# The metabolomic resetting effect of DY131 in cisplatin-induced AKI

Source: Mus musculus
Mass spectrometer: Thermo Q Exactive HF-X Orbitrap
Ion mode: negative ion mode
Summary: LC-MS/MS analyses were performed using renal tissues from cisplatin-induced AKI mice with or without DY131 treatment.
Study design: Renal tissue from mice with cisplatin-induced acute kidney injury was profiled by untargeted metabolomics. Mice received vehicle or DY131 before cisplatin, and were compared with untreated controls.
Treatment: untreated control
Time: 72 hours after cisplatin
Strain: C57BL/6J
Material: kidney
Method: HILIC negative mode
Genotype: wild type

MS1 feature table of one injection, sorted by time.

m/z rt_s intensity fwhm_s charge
116.070 217 7.4e4 11 -
256.013 217 4.6e4 16 -
186.076 218 2.1e5 5 -
156.990 218 1.2e5 6 -
85.003 218 1.2e5 97 -
166.050 218 1.1e5 42 -
610.409 218 9.3e4 4 -
832.513 219 2.4e5 5 -
257.114 219 1.6e5 4 -
74.024 219 8.9e4 4 -
460.282 219 7.7e4 4 -
303.232 219 6.4e4 10 -
624.388 219 4.9e4 4 -
244.082 219 4.1e4 6 -
283.264 220 1.9e5 13 1
142.050 220 9.7e4 9 -
206.154 220 7.1e4 18 -
621.386 221 1.5e5 4 -
833.519 222 2.4e5 7 -
506.325 222 2.3e5 5 -
169.061 222 1.1e5 13 -
504.310 223 2.2e5 3 -
117.018 223 1.4e5 6 -
279.232 223 9.2e4 24 -
276.072 223 3.2e4 8 -
214.107 223 2.5e5 24 1
243.135 223 2.1e5 4 -
148.039 223 9.7e4 17 -
596.357 223 8.4e4 4 -
194.989 223 3.3e4 5 -
145.013 223 2.8e4 10 -
146.027 224 1.8e5 7 -
557.319 224 1.7e5 4 -
760.511 224 1.4e5 6 -
183.076 224 8.2e4 11 -
143.107 224 7.1e4 40 -
180.027 224 4.5e4 15 -
758.498 225 1.4e5 5 -
71.013 225 2.0e4 8 -
110.035 226 1.2e5 25 -
174.991 226 6.2e4 15 -
253.217 226 2.6e4 7 -
250.144 226 2.3e4 8 -
84.044 227 1.4e5 5 -
275.022 227 8.9e4 6 -
149.968 227 8.0e4 20 -
390.170 227 6.8e4 4 -
200.092 227 3.7e4 15 -
244.082 227 2.2e4 6 -
165.054 227 2.2e4 5 -
476.278 228 1.8e5 5 -
254.114 228 6.0e4 9 -
112.039 229 2.6e5 6 -
148.006 229 1.8e5 4 -
191.978 229 5.9e4 14 -
317.110 229 3.3e4 6 -
127.896 229 2.5e4 6 -
207.050 229 2.3e4 4 -
138.018 230 1.8e5 15 -
197.042 231 1.9e5 8 -
226.995 231 5.6e4 6 -
218.006 231 5.4e4 8 -
170.023 231 4.4e4 6 -
172.957 231 3.3e4 7 -
80.964 231 3.2e4 5 -
284.267 231 1.8e4 4 -
248.095 232 1.8e5 4 -
146.965 232 1.3e5 5 -
254.015 232 5.0e4 4 -
389.938 234 2.0e5 4 -
177.990 234 1.3e5 6 -
417.119 234 1.2e5 5 -
157.122 234 1.1e5 76 -
179.037 234 7.8e4 16 -
116.070 234 6.7e4 9 -
474.981 235 2.5e5 4 -
476.979 235 2.2e5 4 -
96.959 235 8.0e4 17 -
127.014 235 6.7e4 48 -
73.028 235 5.8e4 45 -
108.019 236 1.5e5 5 -
186.112 237 2.5e5 4 -
92.024 237 1.2e5 4 -
171.102 237 1.2e5 26 -
105.978 238 1.9e5 5 -
114.001 238 1.1e5 54 -
163.024 238 9.5e4 8 -
307.034 241 2.1e5 5 -
145.049 241 1.3e5 5 -
171.026 241 1.3e5 9 -
379.087 241 7.8e4 6 -
129.055 242 8.1e4 10 -
247.013 243 1.8e5 9 -
401.218 244 5.8e4 4 -
162.022 244 4.8e4 18 -
140.009 244 5.7e4 4 -
152.034 245 1.1e5 129 -
284.086 245 6.0e4 4 -
230.996 246 2.3e5 6 -
183.076 247 4.3e4 6 -
